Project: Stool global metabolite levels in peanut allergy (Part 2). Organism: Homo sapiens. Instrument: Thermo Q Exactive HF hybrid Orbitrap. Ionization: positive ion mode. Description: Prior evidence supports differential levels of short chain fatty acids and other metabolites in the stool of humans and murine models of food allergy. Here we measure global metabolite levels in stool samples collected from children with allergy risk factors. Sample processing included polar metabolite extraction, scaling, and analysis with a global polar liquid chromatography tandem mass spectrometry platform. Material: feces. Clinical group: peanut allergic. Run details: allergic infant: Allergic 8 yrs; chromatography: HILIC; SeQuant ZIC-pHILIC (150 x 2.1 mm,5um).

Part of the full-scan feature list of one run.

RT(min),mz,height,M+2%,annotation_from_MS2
7.18,258.1539,9.8e5,-,C9H24NO7+
7.18,274.1274,8.5e5,-,
7.21,174.0763,2.5e7,-,C7H12NO4+
7.23,137.0462,1.0e6,-,
7.28,183.0768,1.1e6,-,
7.28,155.0455,1.0e6,-,
7.31,167.0374,2.1e7,3,
7.35,212.0953,8.0e6,2,
7.35,313.1395,3.2e6,-,C14H21N2O6+
7.35,211.1082,1.5e6,-,
7.35,174.1493,1.1e6,-,
7.37,214.1188,1.1e6,-,
7.37,199.0718,9.9e5,-,
7.40,173.0925,9.2e5,-,
7.44,217.1549,7.2e6,-,C10H21N2O3+
7.44,176.0920,5.3e6,-,
7.44,186.0765,4.6e6,-,
7.44,119.0165,4.2e6,-,
7.46,137.0268,4.4e7,3,
7.49,268.1206,2.6e6,-,
7.52,140.0708,5.3e6,-,
7.52,234.1343,9.7e5,-,
7.54,268.1217,2.7e6,6,
7.54,168.0658,1.6e6,-,
7.57,200.1031,1.6e7,-,
7.57,132.1293,4.7e6,-,
7.57,132.0740,3.4e6,-,
7.59,186.0875,1.1e7,-,
7.59,118.0503,8.7e5,-,
7.65,139.1192,1.3e7,-,
7.65,132.0746,4.6e6,-,
7.65,210.1128,4.1e6,-,
7.65,87.1004,2.8e6,-,
7.65,378.2473,1.3e6,-,
7.65,378.2499,1.3e6,-,
7.65,228.1233,1.1e6,-,
7.68,132.1021,8.6e8,-,
7.68,144.1021,5.8e6,-,
7.68,133.0993,2.2e6,-,
7.68,173.1288,1.8e6,-,
7.68,141.0353,1.7e6,-,
7.70,162.1128,1.8e6,-,
7.70,141.0953,1.5e6,-,
7.70,261.1432,1.2e6,-,C11H21N2O5+
7.70,261.1452,1.1e6,-,C11H21N2O5+
7.70,169.0975,8.5e5,-,
7.73,130.0501,5.3e7,1,
7.73,141.0353,3.9e6,-,
7.76,208.0607,3.5e6,-,C10H10NO4+
7.76,132.1296,3.3e6,-,
7.76,230.1133,2.2e6,-,
7.76,171.0766,1.5e6,-,
7.79,141.0964,5.1e6,-,
7.79,150.0777,9.2e5,-,
7.79,137.0812,8.8e5,-,
7.82,141.0659,9.9e8,-,
7.82,123.0555,8.5e7,-,
7.82,142.0632,5.4e6,-,
7.82,95.0609,3.8e6,-,
7.82,255.1442,2.5e6,-,C11H19N4O3+
7.82,255.1458,2.4e6,-,C11H19N4O3+
7.82,162.1128,1.1e6,-,
7.82,146.0812,1.0e6,-,
7.84,81.0454,2.5e6,-,
7.84,122.0717,9.3e5,-,
7.84,315.1531,9.0e5,-,
7.87,141.0968,3.3e6,-,
7.87,220.1183,2.7e6,-,C9H18NO5+
7.87,215.1031,1.7e6,-,C9H15N2O4+
7.89,162.0763,4.0e6,-,
7.89,173.0923,1.7e6,-,
7.89,84.0814,1.7e6,-,
7.89,258.2052,1.4e6,-,C14H28NO3+
7.89,258.2072,1.4e6,-,C14H28NO3+
7.92,130.0865,1.1e8,-,
7.92,215.1039,1.4e6,-,C9H15N2O4+
7.92,315.1564,8.6e5,-,
7.95,132.0741,3.4e6,-,
7.95,141.0349,1.8e6,-,
7.95,154.0501,1.1e6,-,
7.95,173.1289,1.0e6,-,
7.98,197.1002,1.9e6,-,
7.98,159.0768,1.1e6,-,
7.98,175.1079,1.1e6,-,
8.00,134.1063,2.9e6,-,
8.00,69.0707,1.6e6,-,
8.02,86.0971,8.9e7,-,
8.02,132.0754,3.7e6,-,
8.05,196.0969,4.6e7,-,
8.05,132.0742,3.4e6,-,
8.05,92.1108,1.1e6,-,
8.07,139.1192,1.5e7,-,
8.07,132.1293,3.9e6,-,
8.07,187.1081,2.5e6,-,C8H15N2O3+
8.07,226.1065,1.0e6,-,C11H16NO4+
8.07,92.1109,9.5e5,-,
8.09,297.1819,1.5e6,-,
8.12,118.0867,8.4e6,-,
8.12,135.1017,1.1e6,-,
8.14,132.0748,4.0e6,-,
8.14,257.1123,2.2e6,-,
8.14,297.1794,1.6e6,-,
8.14,180.1022,1.3e6,-,
8.19,257.1137,2.6e6,-,
8.19,231.1709,2.4e6,-,C11H23N2O3+
8.22,139.0504,1.9e7,-,
8.22,231.1703,2.3e6,-,C11H23N2O3+
8.22,151.0582,1.5e6,-,
8.22,150.0260,1.4e6,-,
8.25,150.0585,3.3e8,5,Methionine; C5H11NO2S [M+H]+
8.25,133.0320,2.6e7,3,
8.27,88.0764,2.3e7,-,
8.27,156.0723,1.7e7,-,
8.27,147.0767,1.1e7,-,
8.27,161.0923,9.7e6,-,
8.27,104.0534,7.4e6,2,
8.29,174.1239,3.2e7,-,
8.29,182.0815,6.8e6,-,C9H12NO3+
8.29,129.0663,3.0e6,-,
8.29,232.1170,1.0e6,-,
8.29,100.0764,1.0e6,-,
8.32,205.0974,5.5e7,-,Tryptophan; C11H12N2O2 [M+H]+
8.32,188.0709,9.8e6,-,
8.32,160.0971,5.9e6,4,
8.32,218.1139,3.0e6,-,
8.32,201.0876,8.6e5,-,
8.34,150.0916,1.5e6,-,
8.34,187.0371,8.6e5,-,
8.36,170.0815,5.8e6,-,C8H12NO3+
8.36,184.0609,1.7e6,-,C8H10NO4+
8.36,146.0816,1.1e6,-,
8.41,157.0610,2.1e7,-,
8.41,203.1395,9.0e6,-,
8.44,230.1139,1.7e7,10,C9H16N3O4+
8.44,148.0971,7.5e6,9,
8.44,170.0928,8.5e5,-,
8.46,129.1027,2.6e6,-,
8.49,260.1496,1.5e7,-,C12H22NO5+
8.51,243.1231,8.1e6,-,C12H19O5+
8.51,225.1127,1.8e6,-,
8.51,265.1051,1.6e6,-,
8.51,179.1071,1.4e6,-,
8.53,212.0953,1.1e7,-,
8.53,154.0501,8.2e6,-,
8.53,209.1289,3.8e6,-,C11H17N2O2+
8.53,218.1028,2.9e6,-,C9H16NO5+
8.53,191.1031,2.6e6,-,
8.53,270.1342,1.4e6,-,C13H20NO5+
8.53,204.0873,1.1e6,-,
8.58,224.0925,2.0e6,-,
8.58,198.0767,1.5e6,-,C9H12NO4+
8.58,222.0978,9.0e5,-,
8.60,187.1082,3.8e6,-,
8.60,190.1078,1.0e6,-,
8.63,325.1757,1.2e6,-,C16H25N2O5+
8.65,235.1810,1.8e6,-,
8.65,190.0828,1.2e6,-,
8.68,216.0984,2.4e6,-,
8.70,226.1077,6.4e7,-,
8.70,236.1033,1.5e7,-,
8.70,206.1392,3.3e6,-,
8.70,204.1348,1.4e6,-,
8.73,162.1127,3.2e7,-,
8.73,200.1034,2.8e6,-,
8.73,224.1288,2.1e6,-,
8.73,222.1341,9.9e5,-,
8.73,89.1080,9.7e5,-,
8.75,127.0506,2.4e7,-,
8.75,212.0944,1.7e7,1,
8.75,114.0919,9.2e5,-,
8.78,206.1027,3.6e6,-,
8.78,174.0766,9.5e5,-,C7H12NO4+
8.81,283.1655,1.7e7,-,
8.81,148.0971,6.8e6,-,
8.81,216.0873,2.1e6,-,C9H14NO5+
8.81,311.1606,1.7e6,-,C15H23N2O5+
8.83,177.0872,2.1e7,-,
8.83,203.1031,1.0e6,-,C8H15N2O4+
8.86,188.0922,2.6e6,-,
8.88,194.1179,5.5e6,-,C11H16NO2+
8.88,174.1130,1.3e6,-,C8H16NO3+
8.88,184.0608,1.3e6,-,
8.88,276.1558,1.1e6,-,
8.90,230.1026,9.4e6,-,
8.90,104.0712,6.4e6,-,
8.96,295.1654,1.1e7,-,
8.98,130.1130,1.0e6,-,
8.98,130.0604,8.6e5,-,
9.01,84.0815,6.5e6,-,
9.04,130.0865,2.4e8,-,
9.04,118.1095,1.8e6,-,
9.04,184.0609,9.4e5,-,
9.06,118.0634,3.4e6,-,
9.06,118.1092,2.5e6,-,
9.13,118.0866,6.4e8,-,
9.13,72.0815,4.3e7,-,
9.13,124.1003,1.1e7,-,
9.16,119.0838,1.7e6,-,
9.18,299.1717,4.7e6,7,C13H23N4O4+
9.18,246.1096,1.0e6,14,
9.18,146.0816,9.0e5,-,
9.20,217.1548,1.3e7,-,
9.20,190.1440,9.3e6,-,
9.20,218.1026,2.8e6,-,
9.22,133.0609,2.6e7,-,
9.22,115.0507,5.8e6,-,
9.22,90.0556,1.1e6,-,
9.25,184.0607,1.7e6,-,
9.25,118.1092,1.4e6,-,
9.25,230.1126,8.7e5,-,
9.30,116.0934,4.6e6,-,
9.30,116.0482,4.1e6,-,
9.30,326.1779,1.1e6,-,
9.33,325.1752,8.6e6,1,
9.33,239.1380,9.5e5,-,
9.33,239.1399,9.0e5,-,
9.35,286.1285,3.3e7,1,C13H20NO6+
9.35,325.1762,8.8e6,1,
9.35,224.0920,7.5e6,-,
9.35,287.1308,1.5e6,-,
9.35,271.1639,1.4e6,-,
9.35,212.0954,1.3e6,-,
9.35,271.1664,1.2e6,-,
9.35,335.1586,1.1e6,-,
9.38,116.0492,4.2e6,-,
9.38,148.0971,3.0e6,-,
9.38,335.1611,1.0e6,-,
9.40,122.0847,3.5e7,-,
9.40,231.1341,1.0e7,-,C10H19N2O4+
9.40,226.1081,1.6e6,-,C11H16NO4+
9.43,146.1177,7.0e7,-,
9.43,116.0936,5.8e6,-,
9.43,117.0683,2.5e6,-,
9.43,226.1066,1.4e6,-,C11H16NO4+
9.46,116.0710,1.0e9,-,
9.46,70.0659,1.7e7,-,
9.46,311.1595,3.3e6,-,C15H23N2O5+
9.46,148.0973,1.9e6,-,
9.51,116.0487,4.6e6,-,
9.51,360.1999,1.1e6,-,
9.51,115.7743,9.9e5,-,
9.51,116.3690,9.0e5,-,
9.53,189.1237,9.5e6,-,
9.53,227.1272,1.6e6,-,
9.53,343.1994,1.6e6,-,
9.53,234.1440,9.6e5,-,
9.56,267.1214,1.8e6,-,
9.56,158.0930,1.3e6,-,
9.56,267.1194,1.3e6,-,
9.59,182.0814,1.5e8,-,
9.59,269.1498,1.3e7,-,
9.59,245.1390,4.6e6,-,C12H21O5+
9.59,262.1654,3.9e6,-,C12H24NO5+
9.59,227.1284,3.1e6,-,
9.59,180.1025,2.3e6,3,
9.59,343.1965,1.8e6,-,
9.59,121.1016,1.3e6,-,
9.59,123.0445,1.3e6,-,
9.59,178.1080,9.2e5,-,
9.61,165.0550,6.8e6,-,
9.61,136.0760,6.2e6,-,C8H10NO+
9.61,116.0491,2.3e6,-,
9.61,272.1136,2.1e6,-,C12H18NO6+
9.61,116.0943,2.0e6,-,
9.65,218.1393,1.3e6,-,C10H20NO4+
9.68,104.0712,5.7e6,-,
9.68,192.1089,2.3e6,-,
9.70,235.1810,1.3e6,-,C14H23N2O+
9.72,210.1128,3.6e7,-,
9.72,146.0815,1.3e7,-,
9.72,230.1140,1.3e6,-,
9.72,234.1334,1.0e6,-,
9.75,160.1088,2.4e6,-,
9.75,204.0872,1.2e6,-,C8H14NO5+
9.78,134.0816,3.8e6,-,
9.78,329.1819,2.6e6,-,
9.82,161.0923,1.6e6,-,
9.85,218.1138,1.1e7,-,
9.90,162.1125,3.0e6,-,
9.90,144.1022,2.9e6,-,
9.90,188.1286,1.9e6,-,
9.90,192.0870,9.0e5,-,
9.92,176.1282,4.7e7,-,
9.92,233.1135,3.1e6,-,C9H17N2O5+
9.92,285.1562,2.8e6,-,C12H21N4O4+
9.92,160.0969,1.6e6,-,
9.92,248.1137,1.6e6,-,
9.92,299.1611,1.6e6,-,C14H23N2O5+
9.92,160.1689,1.4e6,-,
9.92,234.1344,9.3e5,-,
9.95,148.0429,4.2e6,3,
9.95,160.1698,1.9e6,-,
9.95,341.1691,9.4e5,-,
9.98,160.1334,4.2e8,-,C8H18NO2+
9.98,146.1177,1.7e8,-,
9.98,159.1134,4.9e6,-,
9.98,299.1589,1.6e6,-,C14H23N2O5+
9.98,248.1119,1.1e6,-,
10.00,230.1026,6.0e6,-,
10.00,162.0762,4.2e6,-,
10.00,300.1430,2.0e6,-,
10.00,220.1183,9.6e5,-,
10.00,341.1723,9.0e5,-,
10.03,166.0534,8.4e7,3,
10.03,190.1075,2.3e7,-,
10.03,175.1080,8.1e6,-,
10.03,188.0355,4.1e6,-,
10.03,300.1449,2.2e6,-,
10.03,160.0977,1.6e6,-,
10.03,160.1704,1.4e6,-,
10.03,149.0270,9.3e5,-,C5H9O3S+
10.03,174.0766,9.2e5,-,
10.03,172.0672,8.7e5,-,
10.10,245.1500,2.6e6,-,C11H21N2O4+
10.10,130.0867,2.0e6,-,
10.13,206.1391,2.9e6,-,
10.16,244.1174,9.9e5,-,C11H18NO5+
10.20,104.0712,1.4e8,-,
10.20,262.1288,2.6e7,1,C11H20NO6+
10.20,246.1089,2.7e6,-,
10.20,244.1186,1.5e6,-,C11H18NO5+
10.20,272.1249,1.1e6,-,
10.20,272.1231,1.0e6,-,
10.23,204.0870,1.5e7,-,
10.23,260.1245,5.8e6,-,
10.23,218.1029,1.0e6,-,
10.23,104.0905,8.9e5,-,
10.28,203.1394,2.2e7,-,
10.28,322.1491,1.9e6,-,C13H24NO8+
10.33,220.1183,4.0e6,-,
10.33,322.1504,2.0e6,-,C13H24NO8+
10.35,140.0344,8.4e6,-,
10.37,168.0773,1.2e6,-,
10.39,204.1234,5.5e6,-,
10.39,247.1294,2.0e6,-,
10.46,189.1237,3.9e6,-,
10.48,176.0921,3.6e7,-,
10.48,218.1390,8.7e6,-,
10.48,207.0980,1.8e6,-,C7H15N2O5+
10.48,162.0766,9.3e5,-,
10.50,90.0557,1.0e6,-,
10.54,134.0816,2.1e6,-,
10.54,206.1028,1.2e6,-,C8H16NO5+
10.56,176.1282,1.7e6,-,
10.60,148.0970,4.8e6,-,
10.63,389.2031,2.1e6,-,
10.65,132.1022,7.1e6,-,
10.67,235.1809,2.7e6,-,C14H23N2O+
10.67,270.0974,1.6e6,-,C12H16NO6+
10.67,234.1341,1.2e6,-,
10.69,240.0869,1.3e7,-,
10.72,209.1288,7.9e6,-,
10.72,206.1392,1.4e6,-,
10.78,212.0952,1.2e7,-,
10.78,280.1393,5.9e6,-,
10.78,114.0919,9.0e5,-,
10.78,192.1234,9.0e5,-,
10.80,260.1244,1.0e7,-,
10.80,290.1348,5.3e6,-,
10.80,250.1288,3.1e6,-,C10H20NO6+
10.80,146.0815,1.7e6,-,C6H12NO3+
10.80,135.1020,9.5e5,-,
10.85,264.1444,2.0e6,-,C11H22NO6+
10.85,348.1442,8.7e5,-,C18H22NO6+
10.87,202.0715,1.2e6,-,
10.89,120.0659,3.4e7,-,
10.92,116.0711,1.3e7,-,
10.92,125.0763,7.9e6,-,
10.92,204.0870,7.3e6,-,
10.92,160.1336,3.2e6,-,
10.92,102.0555,2.5e6,-,
10.92,146.1180,1.0e6,-,
10.97,226.0711,2.8e6,-,C10H12NO5+
10.97,89.1081,1.9e6,-,
11.00,162.1126,4.3e7,-,
11.00,165.0882,1.7e7,-,
11.00,156.0770,1.3e7,-,
11.00,132.0658,6.1e6,-,
11.00,190.1190,1.7e6,-,
11.00,131.0455,1.1e6,-,
11.00,232.1184,1.1e6,-,C10H18NO5+
11.00,174.0514,1.0e6,-,
11.02,191.0777,5.5e6,-,
11.02,213.0597,1.4e6,-,
11.02,206.1391,1.1e6,-,
11.02,132.0772,9.6e5,-,
11.02,164.0920,8.5e5,-,
11.09,299.1603,3.0e6,-,
11.09,389.2024,2.5e6,3,
11.11,90.0710,1.7e6,-,
11.14,264.1183,1.5e6,-,C9H18N3O6+
11.16,90.0711,1.6e6,-,
11.16,264.1197,1.2e6,-,C9H18N3O6+
11.19,94.0626,2.1e6,-,
11.21,90.0556,2.6e8,1,
11.23,129.0662,3.3e6,-,
11.28,229.1299,1.4e6,-,C9H17N4O3+
11.28,90.0712,1.4e6,-,
11.28,90.0406,1.0e6,-,
11.32,148.0432,1.4e6,-,
